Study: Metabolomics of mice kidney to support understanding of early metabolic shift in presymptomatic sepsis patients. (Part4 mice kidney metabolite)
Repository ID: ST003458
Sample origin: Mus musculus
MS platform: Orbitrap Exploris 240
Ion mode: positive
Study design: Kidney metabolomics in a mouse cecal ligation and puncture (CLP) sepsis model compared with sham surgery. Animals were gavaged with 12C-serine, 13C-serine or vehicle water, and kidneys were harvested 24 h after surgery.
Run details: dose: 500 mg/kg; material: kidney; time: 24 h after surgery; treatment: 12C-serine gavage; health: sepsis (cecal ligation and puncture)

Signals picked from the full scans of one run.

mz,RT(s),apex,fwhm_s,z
708.986,556,3.6e5,9,-
837.621,556,3.5e5,7,-
886.667,556,3.3e5,16,-
503.205,556,3.3e5,3,-
750.766,556,2.9e5,5,-
792.143,556,2.8e5,9,-
678.221,556,2.8e5,9,-
793.197,556,2.6e5,7,-
891.223,556,2.5e5,8,-
751.818,556,2.2e5,9,-
834.099,557,1.6e6,7,-
834.393,557,1.5e6,12,1
886.416,557,1.3e6,6,1
886.292,557,1.1e6,5,-
834.040,557,8.8e5,7,-
788.260,557,8.8e5,11,-
788.316,557,7.6e5,10,-
790.922,557,7.5e5,5,-
789.370,557,7.1e5,9,1
746.300,557,7.1e5,5,-
945.241,557,6.5e5,7,3
837.684,557,6.0e5,4,-
837.212,557,5.2e5,9,-
323.200,557,4.6e5,4,-
310.238,557,4.5e5,3,-
835.333,557,4.2e5,10,-
887.726,557,4.0e5,14,-
886.732,557,3.7e5,7,-
749.190,557,3.6e5,7,-
831.627,557,2.8e5,10,-
950.570,557,2.7e5,3,-
709.135,558,1.2e6,14,-
268.227,558,1.0e6,3,-
789.149,558,1.0e6,3,-
191.179,558,9.0e5,5,-
834.628,558,8.1e5,8,-
787.704,558,7.7e5,8,-
945.309,558,7.7e5,8,-
886.043,558,5.4e5,5,-
945.176,558,5.3e5,8,3
790.811,558,5.3e5,11,3
711.881,558,4.5e5,9,-
749.243,558,4.3e5,9,-
233.190,558,3.7e5,3,-
889.784,558,3.2e5,7,-
749.664,558,3.1e5,6,-
833.215,558,2.6e5,5,-
637.469,558,2.4e5,14,-
834.451,558,1.2e6,9,-
747.667,558,8.9e5,11,-
675.652,558,7.6e5,5,-
710.384,558,6.6e5,7,1
675.749,558,5.6e5,5,-
709.035,558,5.3e5,13,-
945.643,558,4.1e5,11,-
792.252,558,3.3e5,5,-
790.701,558,2.6e5,4,-
789.205,559,6.7e5,11,-
373.306,559,6.4e5,4,-
835.685,559,4.6e5,11,-
946.842,559,4.1e5,3,-
531.258,561,6.2e5,4,-
429.319,561,6.2e5,3,-
387.274,561,5.0e5,9,1
945.578,561,2.5e5,5,-
542.324,563,3.6e5,3,-
835.747,563,2.1e5,3,-
749.137,563,2.1e5,7,-
271.227,564,2.1e5,20,-
546.283,565,3.0e5,3,-
473.345,565,2.9e5,3,-
253.216,565,2.3e5,5,-
405.285,565,7.2e5,5,1
344.226,565,3.6e5,9,-
271.190,566,3.6e5,4,-
293.173,566,2.5e5,3,-
288.217,566,2.0e5,3,-
376.342,567,9.9e5,11,1
719.445,567,2.9e5,5,2
364.227,567,2.3e5,3,-
697.433,567,3.5e5,7,2
371.327,568,1.1e6,4,1
397.272,568,7.1e5,11,1
518.324,568,2.7e5,4,-
393.309,568,2.4e5,3,-
592.373,569,1.3e6,4,1
341.305,569,1.0e6,11,1
675.419,569,7.9e5,5,2
653.406,569,8.8e5,5,2
631.393,570,1.1e6,6,2
390.358,570,2.1e5,9,-
87.077,570,2.1e5,18,-
609.380,571,1.3e6,7,2
660.489,571,2.3e5,3,-
556.442,572,1.6e6,4,1
587.367,572,1.6e6,7,2
636.399,572,1.2e6,4,1
615.456,572,2.8e5,15,-
280.225,572,2.6e5,5,-
601.440,572,2.0e5,11,2
